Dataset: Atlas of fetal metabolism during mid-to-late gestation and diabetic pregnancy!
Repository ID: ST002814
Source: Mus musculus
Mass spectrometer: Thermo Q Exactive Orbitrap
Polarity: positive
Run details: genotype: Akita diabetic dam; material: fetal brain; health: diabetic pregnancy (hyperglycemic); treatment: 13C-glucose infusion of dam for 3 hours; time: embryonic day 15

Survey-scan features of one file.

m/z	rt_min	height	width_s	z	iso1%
251.0770	3.48	1.7e4	19	-	-
213.1125	3.48	1.0e4	16	-	-
220.1534	3.54	1.5e5	29	-	-
245.1490	3.54	1.5e5	67	1	14
342.2013	3.54	4.4e4	124	-	-
135.0754	3.54	2.6e4	41	-	-
323.0947	3.54	2.4e4	44	-	-
215.1024	3.54	1.8e4	111	-	-
223.0959	3.54	1.8e4	73	-	-
416.0269	3.54	1.5e4	76	-	-
169.0856	3.54	1.5e4	54	-	-
184.0965	3.59	1.1e5	51	-	-
90.0554	3.59	9.7e4	41	-	-
242.1123	3.59	8.6e4	32	1	10
245.0948	3.59	5.2e4	51	-	-
126.0661	3.59	4.0e4	38	-	-
214.0684	3.59	3.2e4	32	-	-
173.0919	3.59	1.7e4	76	-	-
169.1333	3.59	1.3e4	13	-	-
317.1532	3.59	1.2e4	39	-	-
192.0863	3.65	2.1e5	35	1	13
146.0810	3.65	1.8e5	45	1	9
220.0336	3.65	7.2e4	51	-	-
190.0142	3.65	7.1e4	35	-	-
185.0589	3.65	5.9e4	35	-	-
200.0915	3.65	5.5e4	45	-	-
182.0478	3.65	5.2e4	41	-	-
174.0757	3.65	4.8e4	51	-	-
211.9960	3.65	4.8e4	35	-	-
328.1381	3.65	4.3e4	45	1	36
195.0963	3.65	3.3e4	32	-	-
401.1012	3.65	3.1e4	32	-	-
271.0917	3.65	2.4e4	35	-	-
234.9818	3.65	2.3e4	35	-	-
180.1016	3.65	2.1e4	124	-	-
355.1714	3.65	2.1e4	19	-	-
139.0421	3.65	2.0e4	26	-	-
124.0393	3.65	1.8e4	70	-	-
227.1020	3.65	1.6e4	86	-	-
176.0703	3.65	1.6e4	26	-	-
246.1443	3.65	1.5e4	54	-	-
227.9699	3.65	1.5e4	16	-	-
202.1628	3.65	1.2e4	19	-	-
144.0653	3.70	1.3e5	67	1	10
171.0761	3.70	8.7e4	51	-	-
218.1020	3.70	5.4e4	51	-	-
220.2068	3.70	4.8e4	29	-	-
126.0219	3.70	4.2e4	29	-	-
128.0706	3.70	2.7e4	117	-	-
346.1599	3.70	1.9e4	47	-	-
205.1181	3.70	1.4e4	42	-	-
130.0498	3.70	1.3e4	22	-	-
415.2101	3.70	1.2e4	32	-	-
215.1387	3.75	1.0e5	19	-	-
146.1174	3.75	5.1e4	48	-	-
258.1694	3.75	3.3e4	19	-	-
253.0926	3.75	2.6e4	64	-	-
156.0652	3.75	2.1e4	57	-	-
333.1760	3.80	9.0e4	19	-	-
313.1747	3.80	5.0e4	149	-	-
210.1335	3.80	4.9e4	35	-	-
103.0540	3.80	3.5e4	16	-	-
186.0756	3.80	3.1e4	39	-	-
252.0894	3.80	2.0e4	35	-	-
200.1643	3.80	1.3e4	35	-	-
235.0743	3.80	1.2e4	26	-	-
192.0685	3.86	2.0e5	22	1	8
141.0656	3.86	1.5e5	42	-	-
325.1530	3.86	1.0e5	29	-	-
212.0113	3.86	9.9e4	38	-	-
413.1227	3.86	7.6e4	48	1	19
115.0633	3.86	6.6e4	32	-	-
152.0374	3.86	5.9e4	38	-	-
228.2681	3.86	5.1e4	45	-	-
227.1244	3.86	4.1e4	22	-	-
136.0480	3.86	3.8e4	32	-	-
115.0867	3.86	3.5e4	16	-	-
302.3045	3.86	2.9e4	29	-	-
401.2466	3.86	2.1e4	131	-	-
300.2889	3.86	2.1e4	22	-	-
158.0647	3.86	1.7e4	23	-	-
198.0429	3.86	1.7e4	29	-	-
279.1008	3.86	1.4e4	57	-	-
216.1227	3.86	1.0e4	35	-	-
385.1958	3.91	1.6e5	29	1	19
166.1062	3.91	6.8e4	26	-	-
166.0573	3.91	6.8e4	29	-	-
114.0802	3.91	5.2e4	19	-	-
355.0922	3.91	3.7e4	22	-	-
212.1160	3.91	3.2e4	45	-	-
212.0534	3.91	3.0e4	102	-	-
383.1800	3.91	2.5e4	26	-	-
91.0540	3.91	2.1e4	26	-	-
394.1878	3.91	2.0e4	64	-	-
149.0806	3.91	1.8e4	26	-	-
114.0496	3.91	1.6e4	16	-	-
437.1684	3.91	1.6e4	19	-	-
114.0830	3.91	1.5e4	22	-	-
262.1431	3.91	1.5e4	67	-	-
276.1436	3.91	1.4e4	32	-	-
229.1541	3.96	1.6e5	48	1	13
228.2317	3.96	1.5e5	45	1	16
294.1539	3.96	1.1e5	35	1	24
212.1284	3.96	1.1e5	83	-	-
149.0595	3.96	9.6e4	23	-	-
188.0677	3.96	8.5e4	23	-	-
210.0499	3.96	7.1e4	29	-	-
114.0986	3.96	5.4e4	35	-	-
276.1951	3.96	4.2e4	146	-	-
333.1103	3.96	3.8e4	19	1	36
212.1082	3.96	3.5e4	61	-	-
300.1738	3.96	3.3e4	32	-	-
244.0628	3.96	3.0e4	26	-	-
152.0565	3.96	2.7e4	41	-	-
115.0584	3.96	2.5e4	41	-	-
548.2949	3.96	2.4e4	29	-	-
423.0829	3.96	2.3e4	45	-	-
357.1644	3.96	2.2e4	26	-	-
170.0921	3.96	2.1e4	45	-	-
327.1541	3.96	2.0e4	23	-	-
447.3568	3.96	1.8e4	26	-	-
171.0997	3.96	1.6e4	70	-	-
339.1398	3.96	1.6e4	19	-	-
225.1341	3.96	1.5e4	64	-	-
175.1075	3.96	1.5e4	76	-	-
402.1747	3.96	1.4e4	16	-	-
231.1236	3.96	1.3e4	38	-	-
166.0784	4.02	2.1e5	19	-	-
404.2169	4.02	1.6e5	26	1	27
167.0833	4.02	1.3e5	23	-	-
212.0841	4.02	1.1e5	134	-	-
103.0545	4.02	9.0e4	19	1	13
131.0491	4.02	6.6e4	19	-	-
118.0652	4.02	5.7e4	23	-	-
215.0939	4.02	5.2e4	143	-	-
190.0860	4.02	5.0e4	23	-	-
382.1994	4.02	4.6e4	104	-	-
326.1449	4.02	4.1e4	32	-	-
336.1911	4.02	4.1e4	26	-	-
114.0621	4.02	4.0e4	35	-	-
207.1127	4.02	3.9e4	23	-	-
472.1804	4.02	3.8e4	16	-	-
154.9901	4.02	3.7e4	22	-	-
212.0809	4.02	3.5e4	80	-	-
208.1176	4.02	3.2e4	42	-	-
180.0324	4.02	3.1e4	29	-	-
269.1488	4.02	2.5e4	26	-	-
77.0384	4.02	2.3e4	19	-	-
346.1309	4.02	2.0e4	16	-	-
138.0543	4.02	2.0e4	45	-	-
158.0961	4.02	1.8e4	54	-	-
116.0618	4.02	1.8e4	32	-	-
262.1923	4.02	1.8e4	41	-	-
478.2534	4.02	1.7e4	13	-	-
374.1045	4.02	1.5e4	32	-	-
158.1390	4.02	1.4e4	19	-	-
248.0635	4.02	1.4e4	13	-	-
172.1095	4.02	1.3e4	16	-	-
81.0452	4.02	1.3e4	45	-	-
166.0945	4.07	1.5e5	19	-	-
212.0626	4.07	1.1e5	26	-	-
181.0524	4.07	7.0e4	35	-	-
478.1453	4.07	7.0e4	35	1	25
166.0965	4.07	6.0e4	26	-	-
114.0790	4.07	5.7e4	26	-	-
352.1228	4.07	3.3e4	41	-	-
193.1332	4.07	3.2e4	131	-	-
212.1368	4.07	3.1e4	76	-	-
120.0453	4.07	3.0e4	23	-	-
114.0709	4.07	2.8e4	26	-	-
203.1024	4.07	2.7e4	114	-	-
107.0493	4.07	2.4e4	23	-	-
454.1183	4.07	2.2e4	22	-	-
196.0801	4.07	2.1e4	140	-	-
517.2011	4.07	1.8e4	19	-	-
236.1123	4.07	1.7e4	76	-	-
278.1863	4.07	1.7e4	32	-	-
148.1331	4.07	1.6e4	13	-	-
317.1155	4.07	1.3e4	19	-	-
212.1262	4.13	1.0e5	22	-	-
245.0762	4.13	9.0e4	29	1	17
184.1175	4.13	9.0e4	29	-	-
120.0657	4.13	8.0e4	32	-	-
252.1243	4.13	6.7e4	26	-	-
227.1384	4.13	5.7e4	45	-	-
212.1040	4.13	5.3e4	115	-	-
302.1589	4.13	2.9e4	16	-	-
247.0918	4.13	2.9e4	22	-	-
164.0739	4.13	2.0e4	25	-	-
150.0760	4.13	1.9e4	26	-	-
329.0834	4.13	1.7e4	29	-	-
167.1111	4.13	1.7e4	19	-	-
322.1057	4.13	1.6e4	13	-	-
189.0867	4.13	1.6e4	42	-	-
332.1443	4.13	1.5e4	26	-	-
171.1716	4.13	1.4e4	41	-	-
362.0848	4.13	1.4e4	32	-	-
216.0660	4.13	1.2e4	26	-	-
158.0809	4.18	9.9e4	41	-	-
212.0597	4.18	9.4e4	32	-	-
113.0347	4.18	8.5e4	29	-	-
119.0703	4.18	7.1e4	26	-	-
189.0730	4.18	5.5e4	22	-	-
258.0803	4.18	5.3e4	22	-	-
330.0588	4.18	3.6e4	35	-	-
601.3326	4.18	3.5e4	51	1	48
164.0373	4.18	3.4e4	26	-	-
139.0977	4.18	2.9e4	16	-	-
324.1279	4.18	2.8e4	35	-	-
269.0736	4.18	2.7e4	29	-	-
189.1483	4.18	2.1e4	124	-	-
74.0970	4.18	1.8e4	102	-	-
251.1278	4.18	1.8e4	16	-	-
449.0083	4.18	1.1e4	16	-	-
250.1040	4.23	8.2e4	19	-	-
208.0983	4.23	3.9e4	16	-	-
362.1194	4.23	3.2e4	19	-	-
255.1336	4.23	2.3e4	35	-	-
289.0397	4.23	2.0e4	32	-	-
201.1231	4.23	1.9e4	48	-	-
194.0477	4.23	1.5e4	16	-	-
137.0877	4.28	1.3e5	12	-	-
212.1759	4.28	1.0e5	42	-	-
137.0019	4.28	9.1e4	12	-	-
137.0645	4.28	8.6e4	28	-	-
137.0399	4.28	8.5e4	25	-	-
148.0964	4.28	7.0e4	29	-	-
176.0915	4.28	6.5e4	57	-	-
154.0721	4.28	6.3e4	19	-	-
254.1396	4.28	4.3e4	22	-	-
200.1278	4.28	4.0e4	44	-	-
275.1592	4.28	2.8e4	19	-	-
253.1285	4.28	2.5e4	32	-	-
232.1285	4.28	2.3e4	35	-	-
210.1128	4.28	2.2e4	31	-	-
301.1700	4.28	2.2e4	25	-	-
104.0991	4.28	1.5e4	67	-	-
183.0682	4.28	1.4e4	25	-	-
132.0847	4.34	2.1e5	13	-	-
138.0427	4.34	1.9e5	25	-	-
132.0601	4.34	1.9e5	28	-	-
212.1052	4.34	8.3e4	73	-	-
213.0938	4.34	7.0e4	45	-	-
231.1074	4.34	4.5e4	32	-	-
350.1434	4.34	3.6e4	22	-	-
212.1114	4.34	2.9e4	64	-	-
380.1903	4.34	2.8e4	67	-	-
267.0579	4.34	2.5e4	32	-	-
184.0590	4.34	2.4e4	50	-	-
182.1033	4.34	2.1e4	12	-	-
384.1754	4.34	2.0e4	13	-	-
200.2370	4.39	1.1e5	44	1	19
307.1504	4.39	8.6e4	34	-	-
273.0835	4.39	8.5e4	25	-	-
132.1116	4.39	7.8e4	44	-	-
269.1366	4.39	6.5e4	31	-	-
212.0148	4.39	6.2e4	22	-	-
168.0765	4.39	6.0e4	35	-	-
268.1744	4.39	5.5e4	22	-	-
137.0501	4.39	5.0e4	19	-	-
129.1023	4.39	4.1e4	19	-	-
137.0386	4.39	3.5e4	25	-	-
161.0918	4.39	3.4e4	16	-	-
298.1851	4.39	3.4e4	16	-	-
233.1126	4.39	3.2e4	38	-	-
144.1071	4.39	3.1e4	25	-	-
137.0233	4.39	3.1e4	19	-	-
438.1954	4.39	2.4e4	13	-	-
141.1131	4.39	2.1e4	57	-	-
178.0858	4.39	2.1e4	25	-	-
119.0353	4.39	1.9e4	31	-	-
201.0867	4.39	1.7e4	22	-	-
189.1229	4.39	1.5e4	25	-	-
222.1071	4.44	1.8e5	28	1	12
350.1911	4.44	1.6e5	28	1	23
204.0867	4.44	1.1e5	31	-	-
231.0735	4.44	9.9e4	31	-	-
137.0271	4.44	8.7e4	35	-	-
137.0040	4.44	8.1e4	22	-	-
186.0870	4.44	5.4e4	31	-	-
204.0422	4.44	5.3e4	22	-	-
353.2011	4.44	3.6e4	28	-	-
364.1352	4.44	3.6e4	28	-	-
136.0755	4.44	3.4e4	25	-	-
263.1958	4.44	3.4e4	19	-	-
137.0347	4.44	3.0e4	25	-	-
210.0787	4.44	2.9e4	44	-	-
132.1202	4.50	1.7e5	19	-	-
345.1295	4.50	1.2e5	22	-	-
198.0869	4.50	9.6e4	31	-	-
192.0650	4.50	9.1e4	28	-	-
132.0914	4.50	7.6e4	41	-	-
267.1332	4.50	6.8e4	38	-	-
173.1281	4.50	4.3e4	38	-	-
144.0551	4.50	4.1e4	28	-	-
413.3722	4.50	2.7e4	25	-	-
307.0926	4.50	2.6e4	22	-	-
152.0702	4.50	2.5e4	16	-	-
175.9984	4.50	2.2e4	19	-	-
256.0960	4.50	2.1e4	25	-	-
243.1698	4.50	1.9e4	31	-	-
197.9805	4.50	1.8e4	16	-	-
241.1058	4.50	1.6e4	28	-	-
110.0715	4.50	1.5e4	31	-	-
223.0958	4.50	1.1e4	29	-	-
241.0788	4.55	2.1e5	35	1	22
295.0654	4.55	1.9e5	25	1	15
204.1097	4.55	1.2e5	31	-	-
85.0281	4.55	1.1e5	13	-	-
190.0819	4.55	7.3e4	28	-	-
197.0778	4.55	7.2e4	25	-	-
132.1099	4.55	5.5e4	41	-	-
244.0889	4.55	4.8e4	31	-	-
322.1596	4.55	4.4e4	25	-	-
144.1474	4.55	4.3e4	31	-	-
165.0859	4.55	4.3e4	25	-	-
144.1200	4.55	4.3e4	31	-	-
377.1168	4.55	4.2e4	22	-	-
342.3102	4.55	3.9e4	16	-	-
176.0655	4.55	3.7e4	38	-	-
300.1200	4.55	3.0e4	28	-	-
204.0970	4.55	2.9e4	22	-	-
420.1785	4.55	2.8e4	25	-	-
311.0392	4.55	2.4e4	22	-	-
76.0762	4.60	1.7e5	31	-	-
205.1207	4.60	1.6e5	25	-	-
200.1756	4.60	1.2e5	19	-	-
204.1028	4.60	1.1e5	28	-	-
204.1383	4.60	7.8e4	31	-	-
145.0492	4.60	5.9e4	38	-	-
121.1073	4.60	5.6e4	22	-	-
121.0569	4.60	4.6e4	19	-	-
413.1400	4.60	4.0e4	34	-	-
144.1221	4.60	3.3e4	25	-	-
102.0915	4.60	3.2e4	149	-	-
200.0541	4.60	2.0e4	25	-	-
228.0837	4.60	1.6e4	32	-	-
452.3206	4.60	1.3e4	31	-	-
370.2325	4.65	1.9e5	44	1	23
132.1163	4.65	1.8e5	15	1	12
133.0990	4.65	1.2e5	41	-	-
132.1084	4.65	9.6e4	41	-	-
102.0664	4.65	9.6e4	28	-	-
122.0690	4.65	8.0e4	19	-	-
132.1132	4.65	7.7e4	28	-	-
257.0527	4.65	3.9e4	34	-	-
102.0914	4.65	3.6e4	34	-	-
312.1101	4.65	3.4e4	47	-	-
366.2111	4.65	3.1e4	15	-	-
434.0373	4.65	2.0e4	34	-	-
86.1180	4.65	1.7e4	16	-	-
248.1235	4.65	1.7e4	16	-	-
257.0990	4.65	1.5e4	15	-	-
132.1059	4.70	2.0e5	34	-	-
204.0880	4.70	2.0e5	19	-	-
204.1305	4.70	2.0e5	31	1	18
320.1806	4.70	1.6e5	22	1	14
187.1074	4.70	1.0e5	34	-	-
204.0817	4.70	1.0e5	34	-	-
514.3107	4.70	6.0e4	38	1	29
121.0862	4.70	5.0e4	19	-	-
121.0364	4.70	3.6e4	22	-	-
449.2227	4.70	1.8e4	19	-	-
74.0969	4.70	1.7e4	31	-	-
132.1069	4.75	2.1e5	44	-	-
130.0498	4.75	1.9e5	44	-	-
211.0684	4.75	1.6e5	25	-	-
118.0505	4.75	1.4e5	16	-	-
150.0789	4.75	1.4e5	16	-	-
132.0975	4.75	1.1e5	25	-	-
186.1121	4.75	1.1e5	31	-	-
193.0944	4.75	1.0e5	76	-	-
132.1224	4.75	8.8e4	34	-	-
392.1470	4.75	6.8e4	31	-	-
217.0678	4.75	3.9e4	31	-	-
101.0712	4.75	3.8e4	242	-	-
414.1290	4.75	3.0e4	22	-	-
290.2679	4.75	2.4e4	93	-	-
444.2690	4.75	2.0e4	28	-	-
81.0452	4.75	1.8e4	34	-	-
150.0373	4.81	2.1e5	22	-	-
118.0672	4.81	1.5e5	12	-	-
150.0104	4.81	1.4e5	22	-	-
164.0915	4.81	8.2e4	78	-	-
204.1410	4.81	6.5e4	34	-	-
150.0823	4.81	5.3e4	22	-	-
368.1473	4.81	4.6e4	12	-	-
170.0419	4.81	3.2e4	16	-	-
193.1543	4.81	2.9e4	12	-	-
320.1628	4.81	1.9e4	16	-	-
366.1863	4.81	1.8e4	25	-	-
151.0576	4.86	1.4e5	25	-	-
204.2030	4.86	1.1e5	22	-	-
307.0430	4.86	9.4e4	22	-	-
202.1183	4.86	9.2e4	31	-	-
132.1433	4.86	8.9e4	25	-	-
338.1369	4.86	8.4e4	22	-	-
400.1815	4.86	7.7e4	28	-	-
388.1888	4.86	6.7e4	31	-	-
217.1176	4.86	6.2e4	40	-	-
